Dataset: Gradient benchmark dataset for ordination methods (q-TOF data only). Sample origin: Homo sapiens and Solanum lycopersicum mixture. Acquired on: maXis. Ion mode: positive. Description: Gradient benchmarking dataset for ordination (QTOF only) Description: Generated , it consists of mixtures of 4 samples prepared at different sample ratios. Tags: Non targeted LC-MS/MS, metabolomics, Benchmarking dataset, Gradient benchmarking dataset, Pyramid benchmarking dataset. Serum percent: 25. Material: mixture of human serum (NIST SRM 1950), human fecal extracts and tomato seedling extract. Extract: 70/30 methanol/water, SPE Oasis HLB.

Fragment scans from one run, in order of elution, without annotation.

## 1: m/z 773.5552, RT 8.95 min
147.116   22.7
173.132   22.6
241.197   35.8
259.205   71.5
307.224   37.8
333.241   32.4
335.259   100.0
336.259   28.0
611.463   62.6
612.468   28.1

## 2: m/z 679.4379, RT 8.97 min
147.119   21.2
193.123   72.9
211.134   97.9
267.151   15.6
285.168   36.3
307.229   68.8
308.226   17.7
508.510   100.0
509.507   21.0
517.356   26.7

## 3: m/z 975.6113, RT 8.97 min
681.344   100.0
697.345   60.0

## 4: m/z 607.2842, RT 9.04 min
475.210   18.9
476.215   16.3
487.195   8.1
502.232   21.2
503.232   13.0
531.232   10.0
547.141   9.3
547.231   100.0
548.243   96.2
549.235   19.5

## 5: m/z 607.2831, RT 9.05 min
475.211   35.2
476.223   11.0
487.205   4.8
502.232   28.9
503.234   6.2
534.207   5.1
547.232   100.0
548.240   82.8
549.242   28.9
550.248   7.8

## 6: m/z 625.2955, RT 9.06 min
393.970   3.3
415.973   3.1
455.989   3.2
475.995   3.1
477.991   5.4
540.008   14.7
541.009   3.9
558.017   4.9
622.029   100.0
623.032   30.1

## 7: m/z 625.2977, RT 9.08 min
393.971   3.6
455.986   3.7
475.994   4.1
477.991   6.6
540.007   15.8
541.009   4.2
558.018   5.6
622.029   100.0
623.032   32.0

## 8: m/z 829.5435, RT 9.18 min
333.202   24.8
519.295   100.0
520.297   46.9
551.279   36.2
566.544   56.6
567.551   52.8
663.363   49.8
667.457   17.3
827.491   23.4
827.541   59.1

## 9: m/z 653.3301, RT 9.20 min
454.175   5.9
501.228   5.6
533.255   5.4
534.232   8.5
561.248   100.0
562.247   39.3
563.250   11.8
589.246   10.7
621.270   37.2
622.277   28.1

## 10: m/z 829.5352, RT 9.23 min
107.058   16.2
341.317   15.7
519.292   100.0
520.298   42.8
551.277   48.7
552.294   22.2
566.549   82.9
567.546   56.7
663.367   18.4
827.485   21.3

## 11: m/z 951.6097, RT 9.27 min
201.165   6.2
219.175   81.5
220.176   15.8
275.203   32.0
335.259   100.0
336.262   25.5
349.236   27.7
350.246   6.3
609.452   48.0
610.454   19.6

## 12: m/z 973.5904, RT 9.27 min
275.197   25.7
316.135   26.0
336.267   27.6
644.028   27.8
681.339   64.6
682.378   48.3
695.327   42.5
969.574   79.5
970.572   100.0
971.583   57.7

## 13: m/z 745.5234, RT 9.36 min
147.118   17.5
161.132   18.3
173.132   17.4
241.196   29.4
259.205   62.9
307.227   100.0
308.232   16.8
333.242   47.4
583.435   76.2
584.440   35.8

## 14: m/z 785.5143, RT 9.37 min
184.073   20.3
275.199   5.3
307.217   5.4
317.207   9.4
335.256   10.5
491.261   100.0
492.263   26.1
507.255   6.9
535.290   44.3
536.289   14.9

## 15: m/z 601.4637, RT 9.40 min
119.085   33.5
133.100   28.1
145.098   44.5
157.101   37.6
159.117   40.4
165.091   42.1
185.133   29.8
203.144   40.7
221.153   100.0
303.198   30.9

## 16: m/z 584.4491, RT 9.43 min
119.084   42.0
143.086   64.6
145.102   100.0
157.101   43.3
171.116   42.9
183.117   57.8
195.117   42.4
197.133   40.5
207.117   45.0
209.133   40.8

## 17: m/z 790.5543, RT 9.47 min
275.200   18.8
335.257   100.0
336.265   18.7
349.238   17.0
413.216   15.5
529.386   28.9
569.419   14.9
786.474   15.2
787.485   41.7
788.504   17.3

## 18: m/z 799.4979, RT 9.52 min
306.270   18.8
331.189   84.2
332.191   15.3
491.264   85.8
492.273   39.0
549.270   33.0
701.398   30.9
781.448   100.0
782.444   25.9
783.449   14.6

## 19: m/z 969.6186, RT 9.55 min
381.173   35.2
659.360   50.4
713.329   76.0
829.500   100.0
830.517   39.2

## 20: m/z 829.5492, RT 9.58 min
333.203   22.6
335.264   14.9
507.409   12.6
519.294   100.0
520.300   35.9
551.282   33.8
552.288   15.6
566.550   27.2
567.560   9.1
827.489   9.0

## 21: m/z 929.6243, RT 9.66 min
173.044   14.6
195.141   14.1
269.173   20.2
313.272   59.4
314.276   17.6
339.182   13.8
413.219   27.4
507.404   100.0
508.407   28.6
651.446   14.1

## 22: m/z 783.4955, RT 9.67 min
184.075   70.9
315.198   21.4
491.262   100.0
492.274   20.3
505.203   23.7
505.242   30.3
507.257   22.4
508.244   20.1
519.288   40.8
520.296   21.4

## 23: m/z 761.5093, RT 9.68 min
147.119   17.1
219.175   100.0
220.182   19.9
229.156   14.3
275.201   34.7
307.228   81.7
308.233   20.9
335.262   21.2
581.421   49.7
582.428   13.7

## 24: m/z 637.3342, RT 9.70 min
147.117   10.2
337.025   50.3
393.087   49.0
469.116   10.0
525.182   52.0
526.185   10.4
537.251   10.0
552.271   26.0
581.243   100.0
582.246   29.0

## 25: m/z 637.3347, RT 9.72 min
147.116   11.6
337.025   48.4
393.085   51.1
394.090   9.6
469.119   11.5
525.180   49.3
526.184   11.9
552.276   9.1
581.243   100.0
582.246   35.0

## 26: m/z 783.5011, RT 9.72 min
231.178   8.8
315.196   32.2
316.195   8.1
491.261   100.0
492.265   28.6
507.252   31.2
508.267   8.9
519.295   28.7
533.273   41.8
534.278   10.5

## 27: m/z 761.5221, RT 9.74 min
121.100   8.1
133.100   10.6
179.145   8.4
219.175   28.1
275.200   56.6
307.227   100.0
308.229   15.3
349.236   18.1
581.419   30.2
582.426   15.1

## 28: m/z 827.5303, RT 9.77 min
217.200   15.6
519.291   100.0
520.294   23.1
549.261   35.4
551.276   16.0
566.554   47.6
567.546   24.8
568.541   14.3
825.501   15.3
825.579   15.7

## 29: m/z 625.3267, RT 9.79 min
477.990   5.7
531.238   5.3
540.007   14.7
541.010   4.7
549.251   4.9
558.017   4.4
591.259   6.3
622.029   100.0
623.032   31.8
623.288   10.5

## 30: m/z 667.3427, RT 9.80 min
487.211   10.8
547.243   7.8
548.279   7.3
575.267   100.0
576.268   57.6
577.270   13.7
603.255   7.1
622.031   47.4
635.287   33.5
636.288   28.6
